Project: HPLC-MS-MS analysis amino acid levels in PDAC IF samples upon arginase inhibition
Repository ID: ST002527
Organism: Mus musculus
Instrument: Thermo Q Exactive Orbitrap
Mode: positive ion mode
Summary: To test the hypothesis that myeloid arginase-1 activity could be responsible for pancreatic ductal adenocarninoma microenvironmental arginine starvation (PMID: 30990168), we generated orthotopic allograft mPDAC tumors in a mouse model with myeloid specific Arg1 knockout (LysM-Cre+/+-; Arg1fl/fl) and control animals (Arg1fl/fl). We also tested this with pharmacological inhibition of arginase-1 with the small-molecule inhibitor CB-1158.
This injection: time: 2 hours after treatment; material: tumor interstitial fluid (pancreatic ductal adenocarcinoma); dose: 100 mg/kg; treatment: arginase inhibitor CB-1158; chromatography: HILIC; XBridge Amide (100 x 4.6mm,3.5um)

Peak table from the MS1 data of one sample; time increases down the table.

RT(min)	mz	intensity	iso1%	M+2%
3.42	165.0756	2.4e5	-	-
3.42	340.0842	2.4e5	-	-
3.42	415.5028	2.3e5	-	-
3.42	388.3412	2.1e5	-	-
3.42	98.3200	2.1e5	-	-
3.42	332.1486	1.7e5	-	-
3.42	423.3079	1.7e5	-	-
3.42	393.5538	1.5e5	-	-
3.42	487.3386	1.4e5	-	-
3.42	375.2070	1.4e5	-	-
3.42	448.3626	1.1e5	-	-
3.42	328.3206	1.1e5	-	-
3.42	267.2680	1.0e5	-	-
3.42	108.5765	1.0e5	-	-
3.42	291.1919	9.2e4	-	-
3.42	315.1218	8.5e4	-	-
3.42	103.5523	8.0e4	-	-
3.42	351.5773	5.3e4	-	-
3.45	299.1484	8.2e5	17	-
3.45	482.4042	7.3e5	28	-
3.45	331.2838	7.0e5	22	-
3.45	299.2575	7.0e5	20	-
3.45	438.3781	6.9e5	26	-
3.45	468.3890	4.3e5	28	-
3.45	424.3621	4.2e5	29	-
3.45	401.3253	3.8e5	-	-
3.45	474.4140	3.5e5	31	-
3.45	445.2917	2.8e5	-	-
3.45	263.1275	2.7e5	-	-
3.45	132.0806	2.7e5	-	-
3.45	336.3104	2.3e5	-	-
3.45	414.9147	2.1e5	-	-
3.45	313.2729	2.1e5	-	-
3.45	253.2524	2.1e5	-	-
3.45	484.3650	1.9e5	-	-
3.45	147.0650	1.8e5	-	-
3.45	353.2680	1.8e5	-	-
3.45	279.1224	1.8e5	-	-
3.45	129.0544	1.5e5	-	-
3.45	419.3150	1.3e5	-	-
3.45	243.1011	1.3e5	-	-
3.45	97.5789	1.2e5	-	-
3.45	414.9810	1.0e5	-	-
3.45	467.1818	9.8e4	-	-
3.45	149.0596	9.7e4	-	-
3.45	410.3474	9.6e4	-	-
3.45	429.3176	9.1e4	-	-
3.47	413.2670	4.9e5	18	31
3.47	103.8014	4.4e5	-	-
3.47	108.0580	4.3e5	-	-
3.47	339.2884	3.9e5	-	-
3.47	489.3171	3.7e5	-	-
3.47	431.9303	2.6e5	-	-
3.47	414.9248	2.5e5	-	-
3.47	352.3055	2.3e5	-	-
3.47	176.1068	2.3e5	-	-
3.47	265.2525	2.0e5	-	-
3.47	172.1152	2.0e5	-	-
3.47	117.0697	1.9e5	-	-
3.47	113.2902	1.9e5	-	-
3.47	376.3039	1.9e5	-	-
3.47	107.0853	1.8e5	-	-
3.47	308.2792	1.7e5	-	-
3.47	401.3813	1.7e5	-	-
3.47	462.3528	1.5e5	60	-
3.47	300.2895	1.5e5	-	-
3.47	473.3427	1.4e5	-	-
3.47	91.0541	1.4e5	-	-
3.47	388.3044	1.3e5	-	-
3.47	262.2012	1.2e5	-	-
3.47	454.3723	1.2e5	-	-
3.47	476.3208	1.2e5	-	-
3.47	108.3088	1.2e5	-	-
3.47	174.1488	1.1e5	-	-
3.47	465.1858	1.0e5	-	-
3.47	104.0522	1.0e5	-	-
3.47	118.3145	9.7e4	-	-
3.47	106.0455	8.6e4	-	-
3.47	105.8980	8.2e4	-	-
3.49	327.2524	5.0e5	25	-
3.49	118.0649	3.1e5	-	-
3.49	67.0417	3.0e5	-	-
3.49	473.2282	2.6e5	-	-
3.49	396.3310	2.1e5	-	-
3.49	432.5445	1.9e5	-	-
3.49	384.2223	1.5e5	-	-
3.49	418.2794	1.3e5	-	-
3.49	115.0541	1.2e5	-	-
3.49	84.0573	1.2e5	-	-
3.49	277.1067	1.0e5	-	-
3.49	452.8312	1.0e5	-	-
3.49	69.0319	9.7e4	-	-
3.49	134.0962	9.5e4	-	-
3.49	436.3991	8.7e4	-	-
3.49	374.3252	8.5e4	-	-
3.52	415.2338	6.6e5	-	-
3.52	453.2090	2.3e5	-	-
3.52	308.2217	2.2e5	-	-
3.52	440.3570	2.1e5	-	-
3.52	281.1017	1.9e5	-	-
3.52	345.2634	1.9e5	-	-
3.52	369.1691	1.5e5	-	-
3.52	473.2911	1.5e5	-	-
3.52	298.0834	1.5e5	-	-
3.52	159.0803	8.2e4	-	-
3.52	453.4983	8.1e4	-	-
3.52	69.0328	6.7e4	-	-
3.54	267.1224	8.8e5	14	-
3.54	400.3782	5.5e5	-	-
3.54	453.1928	5.4e5	-	-
3.54	133.0645	4.7e5	-	-
3.54	384.7721	3.8e5	45	-
3.54	256.2269	3.3e5	-	-
3.54	239.1275	1.9e5	-	-
3.54	461.2861	1.7e5	-	-
3.54	279.0389	1.7e5	-	-
3.54	434.3832	1.5e5	-	-
3.54	158.1538	1.5e5	-	-
3.54	348.2737	1.2e5	-	-
3.54	464.3577	1.2e5	-	-
3.54	369.2631	1.1e5	-	-
3.54	460.2683	1.1e5	-	-
3.54	101.0504	8.6e4	-	-
3.54	298.2734	8.2e4	-	-
3.54	80.9478	8.2e4	-	-
3.54	119.0891	7.8e4	-	-
3.56	343.1875	6.8e5	16	-
3.56	315.1100	6.5e5	18	-
3.56	372.3468	5.2e5	18	-
3.56	383.2187	5.1e5	-	-
3.56	443.2762	4.9e5	27	-
3.56	356.3516	4.5e5	31	-
3.56	121.0646	3.9e5	-	-
3.56	397.2922	3.9e5	25	-
3.56	192.1380	3.6e5	-	-
3.56	427.3022	3.5e5	24	-
3.56	225.1958	3.4e5	-	-
3.56	367.2452	3.4e5	-	-
3.56	295.0127	3.4e5	-	-
3.56	257.0570	2.8e5	-	-
3.56	405.3200	2.5e5	-	-
3.56	450.2008	2.4e5	-	-
3.56	477.3567	2.2e5	61	-
3.56	316.2841	2.2e5	-	-
3.56	484.3831	1.9e5	-	-
3.56	331.1298	1.7e5	-	-
3.56	485.1929	1.7e5	-	-
3.56	426.3239	1.6e5	-	-
3.56	346.2582	1.6e5	-	-
3.56	381.1433	1.3e5	-	-
3.56	413.3231	1.2e5	-	-
3.56	365.1695	1.2e5	-	-
3.56	127.0388	1.1e5	-	-
3.56	484.8676	1.0e5	-	-
3.56	279.1124	9.8e4	-	-
3.56	242.2112	9.7e4	-	-
3.56	163.0751	9.2e4	-	-
3.56	429.1889	7.3e4	-	-
3.56	105.0658	7.2e4	-	-
3.56	481.3148	6.4e4	-	-
3.58	469.1614	6.2e5	32	-
3.58	372.2928	2.9e5	-	-
3.58	198.0523	2.8e5	-	-
3.58	476.2729	2.7e5	-	-
3.58	211.1690	2.0e5	-	-
3.58	149.0960	1.7e5	-	-
3.58	320.0653	1.4e5	-	-
3.58	411.2865	1.3e5	-	-
3.58	401.2401	1.3e5	-	-
3.58	469.2186	9.9e4	-	-
3.58	229.1796	8.8e4	-	-
3.58	206.0773	7.7e4	-	-
3.58	151.0963	7.6e4	-	-
3.58	100.1120	6.0e4	-	-
3.58	404.2612	5.1e4	-	-
3.58	84.0807	4.4e4	-	-
3.61	485.3558	4.9e5	50	-
3.61	441.3289	3.0e5	35	-
3.61	401.1589	2.1e5	-	-
3.61	376.1749	1.8e5	-	-
3.61	193.1586	1.4e5	-	-
3.61	397.1040	1.3e5	-	-
3.61	438.2971	1.3e5	-	-
3.61	433.2000	9.3e4	-	-
3.61	414.2846	9.2e4	-	-
3.61	409.2558	8.0e4	-	-
3.61	306.2269	6.5e4	-	-
3.63	288.2529	6.6e5	-	-
3.63	418.1856	6.0e5	-	-
3.63	269.1283	4.9e5	-	-
3.63	463.3417	4.1e5	52	-
3.63	250.1775	3.9e5	-	-
3.63	403.1748	3.4e5	-	-
3.63	266.1514	3.2e5	-	-
3.63	329.1491	3.2e5	-	-
3.63	371.2787	2.8e5	-	-
3.63	370.2770	2.7e5	-	-
3.63	439.1142	1.9e5	-	-
3.63	434.2068	1.7e5	-	-
3.63	112.8956	1.5e5	-	-
3.63	319.2261	1.3e5	-	-
3.63	96.9217	1.2e5	-	-
3.63	236.1618	1.0e5	-	-
3.63	170.1286	8.2e4	-	-
3.63	269.1746	7.3e4	-	-
3.63	382.2581	7.2e4	-	-
3.63	245.2333	5.8e4	-	-
3.65	134.0599	7.7e5	-	-
3.65	344.2613	5.3e5	-	-
3.65	316.2114	4.4e5	15	-
3.65	347.1595	3.3e5	-	-
3.65	441.1304	3.2e5	22	-
3.65	286.2487	2.7e5	-	-
3.65	200.1643	1.7e5	-	-
3.65	369.2743	1.7e5	-	-
3.65	449.3258	1.6e5	-	-
3.65	427.3266	1.6e5	-	-
3.65	489.2586	1.5e5	49	-
3.65	407.2294	1.2e5	-	-
3.65	471.3385	1.1e5	-	-
3.65	482.2277	9.7e4	-	-
3.65	304.2117	9.4e4	-	-
3.65	315.1334	9.4e4	-	-
3.65	344.3156	9.3e4	-	-
3.65	252.1358	9.2e4	-	-
3.65	381.1578	8.4e4	-	-
3.65	357.1590	8.2e4	-	-
3.65	449.3082	8.2e4	-	-
3.65	447.2005	7.9e4	-	-
3.65	115.0752	7.4e4	-	-
3.65	184.1807	6.3e4	-	-
3.65	292.2115	6.2e4	-	-
3.65	313.1409	5.7e4	-	-
3.65	197.1534	5.7e4	-	-
3.68	283.1173	2.6e5	-	-
3.68	390.0708	2.0e5	-	-
3.68	254.2475	1.7e5	-	-
3.68	461.2273	1.3e5	-	-
3.68	486.3599	1.1e5	-	-
3.68	456.3159	1.1e5	-	-
3.68	149.0596	1.0e5	-	-
3.68	211.0962	1.0e5	-	-
3.68	412.2894	9.3e4	-	-
3.68	123.0803	7.5e4	-	-
3.68	454.2784	6.9e4	-	-
3.68	260.2218	6.9e4	-	-
3.68	384.2947	6.8e4	-	-
3.68	477.2449	6.5e4	-	-
3.68	355.2592	6.4e4	-	-
3.70	393.3102	2.3e5	27	-
3.70	303.2314	2.2e5	-	-
3.70	240.2319	2.1e5	-	-
3.70	325.2367	1.6e5	-	-
3.70	431.2660	8.9e4	-	-
3.70	451.3637	6.3e4	-	-
3.70	420.2868	5.8e4	-	-
3.70	398.2744	5.7e4	-	-
3.70	212.0915	5.3e4	-	-
3.70	371.0462	4.5e4	-	-
3.73	243.1826	1.1e5	25	-
3.73	472.3286	4.9e4	-	-
3.73	450.3158	3.9e4	-	-
3.75	245.1380	4.8e4	-	-
3.75	494.3413	4.4e4	47	-
3.78	264.1804	1.3e5	-	-
3.78	229.1432	1.2e5	-	-
3.78	486.3265	5.5e4	-	-
3.78	100.0392	5.1e4	-	-
3.78	216.1956	4.3e4	-	-
3.78	109.1011	4.3e4	-	-
3.78	86.0236	3.6e4	-	-
3.78	413.2787	3.5e4	-	-
3.80	184.0731	1.5e5	-	-
3.80	146.1174	3.9e4	-	-
3.80	283.1534	3.5e4	-	-
3.83	90.0913	4.1e5	4	-
3.85	118.0861	7.3e5	-	-
3.88	398.7611	9.2e4	-	-
3.88	487.3341	8.8e4	44	-
3.88	402.3934	4.9e4	-	-
3.88	421.2947	3.7e4	-	-
3.90	419.1695	3.2e5	28	-
3.90	212.2007	3.1e5	12	-
3.90	436.1960	2.3e5	21	-
3.90	122.0964	1.3e5	-	-
3.90	401.1589	9.4e4	-	-
3.90	251.1852	8.7e4	-	-
3.90	283.1173	8.4e4	-	-
3.90	465.3205	6.5e4	49	-
3.90	443.3076	6.4e4	52	-
3.90	384.2580	5.4e4	-	-
3.90	388.3930	4.9e4	-	-
3.90	223.1075	4.2e4	-	-
3.90	134.0712	3.7e4	-	-
3.93	64.0159	9.3e5	-	-
3.93	330.3363	7.1e5	21	-
3.93	428.2842	7.6e4	-	-
3.93	493.2401	5.2e4	-	-
3.93	449.2141	4.2e4	-	-
3.93	412.7767	3.5e4	-	-
3.95	316.3205	5.0e5	16	-
3.95	263.2003	2.5e5	18	-
3.95	458.3131	1.7e5	56	-
3.95	83.0577	9.2e4	-	-
3.95	494.4045	5.5e4	-	-
3.95	398.2893	5.4e4	-	-
3.95	289.2272	5.1e4	-	-
3.95	341.1485	4.1e4	-	-
3.95	357.1219	3.8e4	-	-
3.98	313.3210	5.9e5	24	-
3.98	368.4242	5.8e5	25	-
3.98	140.0015	4.6e5	-	-
3.98	466.1745	4.5e5	-	-
3.98	480.3264	2.7e5	-	-
3.98	453.1665	2.1e5	34	-
3.98	436.3005	1.7e5	55	-
3.98	414.2874	1.4e5	-	-
3.98	91.0518	1.3e5	-	-
3.98	108.0806	1.3e5	-	-
3.98	301.1178	1.3e5	-	-
3.98	488.3417	1.1e5	-	-
3.98	401.1930	1.0e5	-	-
3.98	422.3468	1.0e5	-	-
3.98	285.1099	9.8e4	-	-
3.98	457.1252	8.3e4	-	-
3.98	399.2631	8.1e4	-	-
3.98	269.1356	7.0e4	-	-
3.98	444.3153	5.7e4	-	-
3.98	203.1832	5.5e4	-	-
3.98	144.1018	4.4e4	-	-
3.98	326.2542	4.3e4	-	-
3.98	320.2062	4.2e4	-	-
3.98	300.9459	4.2e4	-	-
3.98	297.2422	4.2e4	-	-
3.98	295.2261	4.0e4	-	-
3.98	468.7777	3.9e4	-	-
3.98	360.0597	3.6e4	-	-
4.00	270.3152	8.6e5	23	-
4.00	91.0534	4.8e5	-	-
4.00	286.3100	3.0e5	-	-
4.00	299.1388	2.9e5	-	-
4.00	407.2787	2.5e5	36	-
4.00	401.2285	2.5e5	-	-
4.00	340.3929	1.6e5	-	-
4.00	83.0814	1.6e5	-	-
4.00	366.2916	1.6e5	-	-
4.00	285.1232	1.3e5	-	-
4.00	284.1156	1.1e5	-	-
4.00	394.2584	9.5e4	-	-
4.00	334.3098	8.9e4	-	-
4.00	451.1640	8.2e4	-	-
4.00	137.0708	8.1e4	-	-
4.00	315.1335	6.2e4	-	-
4.00	342.2487	5.4e4	-	-
4.02	431.1772	4.6e5	-	-
4.02	312.3616	3.7e5	-	-
4.02	429.2911	3.7e5	-	-
4.02	474.3256	3.5e5	-	-
4.02	212.1642	3.5e5	-	-
4.02	469.1957	3.3e5	-	-
4.02	451.3048	2.6e5	47	-
4.02	430.3003	2.0e5	-	-
4.02	473.3178	1.9e5	-	-
4.02	386.2752	1.8e5	-	-
4.02	76.0736	1.2e5	-	-
4.02	444.4043	1.2e5	-	-
4.02	369.3829	1.1e5	-	-
4.02	228.1591	9.0e4	-	-
4.02	330.2638	8.9e4	-	-
4.02	429.7951	8.4e4	-	-
4.02	418.2436	8.3e4	-	-
4.02	313.2370	4.6e4	-	-
4.05	396.3099	4.5e5	33	-
4.05	299.1612	4.3e5	-	-
4.05	480.3082	3.6e5	26	37
4.05	495.2556	3.3e5	-	-
4.05	346.3096	3.1e5	-	-
4.05	432.1913	2.9e5	30	-
4.05	348.3246	2.7e5	-	-
4.05	386.9527	2.3e5	-	-
4.05	318.2786	2.2e5	-	-
4.05	242.2840	2.2e5	-	-
4.05	215.1752	2.2e5	-	-
4.05	452.3727	2.2e5	-	-
4.05	184.0730	2.0e5	-	-
4.05	448.2652	1.9e5	-	-
4.05	343.1880	1.9e5	-	-
4.05	243.0989	1.9e5	-	-
4.05	451.2293	1.9e5	-	-
4.05	440.3370	1.9e5	-	-
4.05	422.2840	1.8e5	-	-
4.05	444.2980	1.8e5	-	-
4.05	402.2687	1.7e5	-	-
4.05	325.3213	1.7e5	-	-
4.05	416.3719	1.6e5	-	-
4.05	423.2729	1.6e5	-	-
4.05	401.2611	1.5e5	-	-
4.05	190.1436	1.5e5	-	-
4.05	282.2787	1.4e5	-	-
4.05	450.3576	1.4e5	-	-
